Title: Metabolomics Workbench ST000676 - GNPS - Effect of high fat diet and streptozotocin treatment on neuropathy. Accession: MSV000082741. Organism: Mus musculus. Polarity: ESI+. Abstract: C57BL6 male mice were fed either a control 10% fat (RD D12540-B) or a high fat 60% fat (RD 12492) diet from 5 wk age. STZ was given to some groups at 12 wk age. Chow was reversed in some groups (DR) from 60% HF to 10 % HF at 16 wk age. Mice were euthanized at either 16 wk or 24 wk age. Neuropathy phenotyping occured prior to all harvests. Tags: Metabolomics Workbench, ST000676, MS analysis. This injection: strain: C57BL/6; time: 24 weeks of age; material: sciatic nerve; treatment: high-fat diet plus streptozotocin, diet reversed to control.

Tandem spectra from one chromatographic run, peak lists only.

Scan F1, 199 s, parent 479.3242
Large [over 40%] at m/z 479.325	88.113.
Medium [10 to 40%] at m/z 89.117	59.063.
Small [up to 10%] at m/z 413.267	88.076.

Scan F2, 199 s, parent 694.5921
Large [over 40%] at m/z 579.531	415.280	350.303.
Medium [10 to 40%] at m/z 416.271	414.269	413.268	303.144	302.146.
Small [up to 10%] at m/z 694.600	677.483	634.511	634.162	572.253	431.232	416.357	416.311	367.278	304.151.

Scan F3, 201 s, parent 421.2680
Large [over 40%] at m/z 386.336	169.025.
Medium [10 to 40%] at m/z 404.342	339.202	113.000	59.062.
Small [up to 10%] at m/z 403.362	380.224	368.329	361.143	338.969	326.035	314.006	300.998	178.111	143.115	95.090	89.059.

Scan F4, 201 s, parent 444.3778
Large [over 40%] at m/z 444.378.
Medium [10 to 40%] at m/z 59.063.
Small [up to 10%] at m/z 427.382	427.337	427.309	427.209	426.346	409.355	399.325	399.249	395.356	386.262	384.252	324.230	323.231	311.300	310.213	185.117.

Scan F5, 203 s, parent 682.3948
Large [over 40%] at m/z 637.337.
Medium [10 to 40%] at m/z 581.284.
Small [up to 10%] at m/z 665.345	531.268	525.211	353.190	307.129	119.083	59.063.

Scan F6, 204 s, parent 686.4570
Large [over 40%] at m/z 391.283.
Medium [10 to 40%] at m/z 686.460	279.159	149.023.
Small [up to 10%] at m/z 408.308	261.147	205.084	167.032.

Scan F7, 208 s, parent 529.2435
Large [over 40%] at m/z 417.161	113.098.
Medium [10 to 40%] at m/z 361.089.
Small [up to 10%] at m/z 417.189	305.036	139.131	139.125	95.091	95.080.

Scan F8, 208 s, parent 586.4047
Large [over 40%] at m/z 586.411	569.384.
Medium [10 to 40%] at m/z 119.086.
Small [up to 10%] at m/z 551.386	435.310	273.254	135.080.

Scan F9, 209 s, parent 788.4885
Large [over 40%] at m/z 788.493.
Medium [10 to 40%] at m/z 603.533.
Small [up to 10%] at m/z 398.302	397.296	265.254	184.074	59.062.

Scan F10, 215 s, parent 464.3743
Large [over 40%] at m/z 464.379.
Medium [10 to 40%] at m/z 429.373	429.086	165.090	74.098.
Small [up to 10%] at m/z 447.280	447.100	446.304	423.317	405.223	390.276	341.024	310.312	292.302	223.065	149.024	125.001	88.113.

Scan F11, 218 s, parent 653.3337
Large [over 40%] at m/z 653.329	369.182.
Medium [10 to 40%] at m/z 636.327	597.223	447.167.
Small [up to 10%] at m/z 621.311	580.262	541.157	524.207	409.061	181.026.

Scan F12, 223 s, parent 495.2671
Large [over 40%] at m/z 413.266.
Medium [10 to 40%] at m/z 495.269.
Small [up to 10%] at m/z 478.335	477.228	465.178	301.141.

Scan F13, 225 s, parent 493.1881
Large [over 40%] at m/z 493.189.
Medium [10 to 40%] at m/z 463.182	117.011	102.128.
Small [up to 10%] at m/z 475.326	434.286	433.323	433.136	432.829	391.290	328.894	291.120	235.048	215.125	149.013	103.130	103.088	60.080.

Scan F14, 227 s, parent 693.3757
Large [over 40%] at m/z 693.375.
Medium [10 to 40%] at m/z 415.273	414.269.
Small [up to 10%] at m/z 691.189	691.147	676.495	633.311	578.525	413.267	303.149	302.143	301.140	59.062.

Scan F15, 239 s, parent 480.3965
Large [over 40%] at m/z 480.393	88.112.
Medium [10 to 40%] at m/z 339.288	167.993	89.116.
Small [up to 10%] at m/z 463.387	462.294	462.253	445.386	445.359	414.256	403.363	372.970	329.269	223.061	149.047	90.120	90.095.

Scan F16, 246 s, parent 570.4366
Large [over 40%] at m/z 570.437	177.090.
Small [up to 10%] at m/z 553.431	553.377	552.686	517.457	489.428	468.175	459.020	373.376	371.212	371.194	133.063.

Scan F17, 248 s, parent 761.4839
Large [over 40%] at m/z 761.483	219.174.
Small [up to 10%] at m/z 744.458	688.393	632.330	184.072	179.106.

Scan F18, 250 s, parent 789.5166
Large [over 40%] at m/z 789.525.
Medium [10 to 40%] at m/z 604.535.
Small [up to 10%] at m/z 783.804	772.630	729.444	729.332	729.307	604.574	603.544	603.519	402.234	398.297	393.294	353.291	219.169	185.080	184.072	59.061.

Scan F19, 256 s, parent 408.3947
Large [over 40%] at m/z 391.285	149.023.
Medium [10 to 40%] at m/z 279.159	167.033.
Small [up to 10%] at m/z 408.394	261.149	113.132	71.086.

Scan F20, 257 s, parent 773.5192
Large [over 40%] at m/z 773.522.
Small [up to 10%] at m/z 771.068	756.568	755.529	755.143	737.420	720.535	713.456	713.183	691.413	658.579	495.274	413.264	383.332	383.208	301.140	219.175	184.073.

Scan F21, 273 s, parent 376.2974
Large [over 40%] at m/z 376.296.
Medium [10 to 40%] at m/z 359.314	341.303.
Small [up to 10%] at m/z 341.226	316.212	293.161	267.271	256.969	88.113	81.078	81.072	69.073.

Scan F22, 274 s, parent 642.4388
Large [over 40%] at m/z 642.433	625.405.
Medium [10 to 40%] at m/z 119.085.
Small [up to 10%] at m/z 625.320	505.349	491.332	487.340	385.298	357.261	239.235.

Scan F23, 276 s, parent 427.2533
Large [over 40%] at m/z 427.253.
Medium [10 to 40%] at m/z 247.060	178.999.
Small [up to 10%] at m/z 410.404	409.421	355.863	329.139	324.340	263.052	261.077	194.993	181.019	180.982	164.984	162.967	111.047	89.115	88.114.

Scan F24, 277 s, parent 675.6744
Large [over 40%] at m/z 184.072.
Medium [10 to 40%] at m/z 658.508	640.620	577.525	577.503	397.295	338.341	186.077	185.078.
Small [up to 10%] at m/z 310.248	189.122	173.046	87.100	71.063.

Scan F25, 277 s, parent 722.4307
Large [over 40%] at m/z 722.425.
Medium [10 to 40%] at m/z 621.309	102.128.
Small [up to 10%] at m/z 720.123	565.243	509.186	101.107.

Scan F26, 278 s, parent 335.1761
Large [over 40%] at m/z 335.176.
Medium [10 to 40%] at m/z 279.111	271.206.
Small [up to 10%] at m/z 283.149	281.151	246.195	243.173	241.152	223.051	215.139	213.159	185.106	183.120	173.035	159.080	149.024	141.083	57.073.

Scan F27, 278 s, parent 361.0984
Large [over 40%] at m/z 361.097.
Medium [10 to 40%] at m/z 305.032	301.140	223.047	215.142.
Small [up to 10%] at m/z 326.221	297.130	279.114	249.066	241.058	240.988	229.005	223.065	210.992	205.048	164.078	163.081	147.021.

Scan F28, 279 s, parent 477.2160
Large [over 40%] at m/z 417.159	335.178.
Medium [10 to 40%] at m/z 361.096	305.034	279.114	271.205	223.050.
Small [up to 10%] at m/z 477.215	243.173	241.062	215.142	213.163	193.042	159.080.

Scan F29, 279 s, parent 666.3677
Large [over 40%] at m/z 666.365	621.308.
Medium [10 to 40%] at m/z 509.183.
Small [up to 10%] at m/z 565.246	453.118	433.152	335.174.

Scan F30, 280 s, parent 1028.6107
Large [over 40%] at m/z 638.336	621.310.
Medium [10 to 40%] at m/z 1028.614.
Small [up to 10%] at m/z 565.243	509.185	391.283.

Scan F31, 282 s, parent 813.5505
Large [over 40%] at m/z 813.547.
Medium [10 to 40%] at m/z 184.073.
Small [up to 10%] at m/z 796.525	795.699	795.677	795.524	778.505	659.603	651.481	643.302	628.554	628.529	622.316	362.277	361.278	338.278	337.275	193.138.

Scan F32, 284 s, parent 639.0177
Large [over 40%] at m/z 622.312	621.308.
Medium [10 to 40%] at m/z 566.250	565.247	510.188	509.184	453.122	335.177.
Small [up to 10%] at m/z 454.127	397.060	336.181	280.118	279.115	272.209	271.206	224.055	223.052	215.143.

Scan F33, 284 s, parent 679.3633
Large [over 40%] at m/z 679.361.
Medium [10 to 40%] at m/z 621.310	59.064.
Small [up to 10%] at m/z 677.200	565.248	509.185	453.121	335.176.

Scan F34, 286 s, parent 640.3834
Large [over 40%] at m/z 623.315.
Medium [10 to 40%] at m/z 622.313	567.253	566.250	511.191	510.188.
Small [up to 10%] at m/z 509.184	455.129	454.126	337.183	336.180	335.177	281.120	280.117	279.114	272.209	224.055	223.051.

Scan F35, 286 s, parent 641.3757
Large [over 40%] at m/z 624.319.
Medium [10 to 40%] at m/z 568.257	512.193	511.190.
Small [up to 10%] at m/z 623.317	567.253	510.188	456.130	455.127.

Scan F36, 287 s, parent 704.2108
Large [over 40%] at m/z 644.289.
Medium [10 to 40%] at m/z 704.217	643.293.
Small [up to 10%] at m/z 669.182	645.299	447.119	446.119	445.119	431.090	429.087	373.099	372.102	371.101	357.069	356.066	355.071	343.015	341.021.

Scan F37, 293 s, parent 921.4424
Large [over 40%] at m/z 921.443	643.291.
Medium [10 to 40%] at m/z 301.140.

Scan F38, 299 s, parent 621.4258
Large [over 40%] at m/z 565.247	509.184.
Medium [10 to 40%] at m/z 621.430	453.122	335.177	279.114	271.206	223.050.
Small [up to 10%] at m/z 433.156	397.056	377.089	321.028	297.128	243.173	215.143.

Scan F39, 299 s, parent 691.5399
Large [over 40%] at m/z 413.265.
Medium [10 to 40%] at m/z 691.539	301.140.
Small [up to 10%] at m/z 184.073.

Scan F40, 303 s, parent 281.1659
Large [over 40%] at m/z 151.028	150.026	149.023.
Medium [10 to 40%] at m/z 281.164	207.089.
Small [up to 10%] at m/z 206.090	123.035	122.030	121.028.

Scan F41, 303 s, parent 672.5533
Large [over 40%] at m/z 672.554.
Medium [10 to 40%] at m/z 655.447	432.309.
Small [up to 10%] at m/z 655.510	655.483	521.377	520.366	503.376	414.318	414.289	389.256	386.300	385.294	371.261	353.250	335.241	307.248	119.087.

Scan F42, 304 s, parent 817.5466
Large [over 40%] at m/z 817.546	688.391.
Medium [10 to 40%] at m/z 800.518	744.456	632.330	219.172.
Small [up to 10%] at m/z 814.932	582.353	576.267	526.292	470.224	364.184	346.178	179.107	163.109.

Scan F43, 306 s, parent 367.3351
Large [over 40%] at m/z 88.113.
Medium [10 to 40%] at m/z 322.309	89.116.
Small [up to 10%] at m/z 301.148	285.298	280.096.

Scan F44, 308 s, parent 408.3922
Large [over 40%] at m/z 408.393	391.283	149.023.
Medium [10 to 40%] at m/z 279.160	167.033.
Small [up to 10%] at m/z 391.369	334.308	261.150	113.132	71.087.

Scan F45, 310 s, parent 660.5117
Large [over 40%] at m/z 660.510	184.072.
Medium [10 to 40%] at m/z 643.423.
Small [up to 10%] at m/z 643.551	643.457	519.437	509.358	313.281	119.088.

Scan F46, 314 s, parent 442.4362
Large [over 40%] at m/z 442.435.
Medium [10 to 40%] at m/z 425.400	59.063.
Small [up to 10%] at m/z 425.364	425.305	407.405	407.363	393.378	383.333	309.279	163.124	141.097	88.116	69.071.

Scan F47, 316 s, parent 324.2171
Large [over 40%] at m/z 324.221	279.158	149.022.
Medium [10 to 40%] at m/z 205.085.
Small [up to 10%] at m/z 307.186	223.106	121.029	86.096.

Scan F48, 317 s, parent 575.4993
Large [over 40%] at m/z 575.502.
Medium [10 to 40%] at m/z 280.159	279.158	149.023.
Small [up to 10%] at m/z 557.457	297.269	280.183	206.087	205.105	205.082	150.025	123.118.

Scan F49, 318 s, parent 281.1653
Large [over 40%] at m/z 151.028	150.026	149.022.
Medium [10 to 40%] at m/z 281.165	207.091.
Small [up to 10%] at m/z 206.089	205.082	123.032	122.031	121.030.

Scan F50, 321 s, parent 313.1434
Large [over 40%] at m/z 149.023	91.055.
Medium [10 to 40%] at m/z 313.141	205.086.
Small [up to 10%] at m/z 296.228	296.177	281.250	271.152	271.133	239.069	212.131	69.070	65.042.

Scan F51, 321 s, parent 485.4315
Large [over 40%] at m/z 485.435.
Medium [10 to 40%] at m/z 468.419	59.064.
Small [up to 10%] at m/z 468.365	256.257	219.208	69.069.

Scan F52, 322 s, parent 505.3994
Large [over 40%] at m/z 505.397.
Medium [10 to 40%] at m/z 59.062.
Small [up to 10%] at m/z 487.310	361.275	149.024.

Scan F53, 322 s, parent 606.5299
Large [over 40%] at m/z 487.324	184.071.
Medium [10 to 40%] at m/z 124.998	59.065.

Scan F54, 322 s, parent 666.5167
Large [over 40%] at m/z 621.344	608.464.
Medium [10 to 40%] at m/z 666.517.
Small [up to 10%] at m/z 649.341	590.452	415.183	184.073.

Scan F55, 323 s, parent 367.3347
Large [over 40%] at m/z 367.337	88.112.
Medium [10 to 40%] at m/z 89.116.
Small [up to 10%] at m/z 322.318	322.303	279.154	257.222	243.208	241.190	189.164	187.145	161.133	149.132	147.111	135.121	133.102	88.077	72.044.

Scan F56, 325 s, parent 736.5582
Large [over 40%] at m/z 678.505.
Medium [10 to 40%] at m/z 184.072.
Small [up to 10%] at m/z 719.551	595.464	282.277.

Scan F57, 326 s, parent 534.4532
Large [over 40%] at m/z 534.447	88.112.
Medium [10 to 40%] at m/z 516.368	475.286.
Small [up to 10%] at m/z 517.370	517.327	517.234	516.459	475.394	396.315	333.315	268.270	262.260	239.136	144.138.

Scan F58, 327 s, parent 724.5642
Large [over 40%] at m/z 665.466	541.478.
Medium [10 to 40%] at m/z 664.466	540.474.

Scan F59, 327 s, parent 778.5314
Large [over 40%] at m/z 778.537.
Medium [10 to 40%] at m/z 184.072.
Small [up to 10%] at m/z 743.194	447.121	445.119	431.087	430.090	429.088	373.098	372.100	371.101	357.068	356.075	355.068	343.016	341.020	281.051	266.999.

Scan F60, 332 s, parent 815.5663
Large [over 40%] at m/z 815.569.
Medium [10 to 40%] at m/z 219.174.
Small [up to 10%] at m/z 798.535	797.677	797.627	757.581	757.559	756.474	635.586	630.547	626.523	609.271	599.496	265.267	233.188	203.149	185.072	184.073.

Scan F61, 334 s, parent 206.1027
Large [over 40%] at m/z 164.953	150.025.
Medium [10 to 40%] at m/z 192.965	149.022.
Small [up to 10%] at m/z 171.969	169.962.

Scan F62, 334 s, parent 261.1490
Large [over 40%] at m/z 160.035	159.033	139.999	98.977.
Medium [10 to 40%] at m/z 244.145	201.083	201.061	141.050	99.984	98.989	59.056.

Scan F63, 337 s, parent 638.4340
Large [over 40%] at m/z 638.430	621.310.
Medium [10 to 40%] at m/z 565.247	509.187	88.113.
Small [up to 10%] at m/z 453.126	335.178	271.202	223.050.

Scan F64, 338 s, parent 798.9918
Large [over 40%] at m/z 613.518	391.281.
Medium [10 to 40%] at m/z 781.624	780.634	615.485	614.525	614.505	327.293	149.025.
Small [up to 10%] at m/z 780.661	740.591	618.567	408.315	313.276	279.160	261.138	184.077	167.034.

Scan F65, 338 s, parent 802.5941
Large [over 40%] at m/z 785.527	220.176	219.174.
Medium [10 to 40%] at m/z 729.465.
Small [up to 10%] at m/z 799.994	784.526	673.402	617.342	567.361	204.145	203.143.

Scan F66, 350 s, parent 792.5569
Large [over 40%] at m/z 792.555.
Medium [10 to 40%] at m/z 649.517	607.543.
Small [up to 10%] at m/z 775.535	734.570	651.533	606.551	605.540	604.538	603.533	385.275	371.354	370.356	339.287	311.252	184.073.

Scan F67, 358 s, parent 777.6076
Large [over 40%] at m/z 777.606.
Medium [10 to 40%] at m/z 592.535	184.073.
Small [up to 10%] at m/z 763.457	719.542	718.544	651.531	628.537	627.536	605.542	591.534	578.523.

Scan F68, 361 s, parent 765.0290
Large [over 40%] at m/z 765.031	624.506	623.502	603.533.
Medium [10 to 40%] at m/z 579.524	337.274.
Small [up to 10%] at m/z 739.457	721.515	706.541	703.570	604.537	578.521	457.202	184.072.

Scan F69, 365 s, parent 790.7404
Large [over 40%] at m/z 605.541.
Medium [10 to 40%] at m/z 604.536	603.532	369.352.
Small [up to 10%] at m/z 732.547	707.540	649.514	404.388	184.073.

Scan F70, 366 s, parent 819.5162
Large [over 40%] at m/z 603.526	184.073.
Medium [10 to 40%] at m/z 763.462	761.589	739.451	732.549	630.543	627.529	185.077.
Small [up to 10%] at m/z 816.952	802.568	761.548	706.528	634.591	628.533	450.288	340.296	339.298.

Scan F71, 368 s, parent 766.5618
Large [over 40%] at m/z 708.544	625.509.
Medium [10 to 40%] at m/z 707.538	184.070.
Small [up to 10%] at m/z 728.521	624.506	623.504	185.078.

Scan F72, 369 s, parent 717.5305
Large [over 40%] at m/z 184.073.
Medium [10 to 40%] at m/z 706.538	700.572	682.562.
Small [up to 10%] at m/z 707.534	699.576	669.449	576.503	545.449	520.505	264.266	185.076.

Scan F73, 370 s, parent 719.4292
Large [over 40%] at m/z 719.428	184.073.
Medium [10 to 40%] at m/z 604.536	185.075.
Small [up to 10%] at m/z 717.259	709.538	708.537	707.549	702.575	578.517	186.076.

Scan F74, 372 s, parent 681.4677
Large [over 40%] at m/z 681.469.
Medium [10 to 40%] at m/z 119.086.
Small [up to 10%] at m/z 664.485	664.453	628.262	621.312	621.284	608.370	565.243	561.383	552.327	547.401	509.179	335.178	264.279	186.081	185.079	184.074.
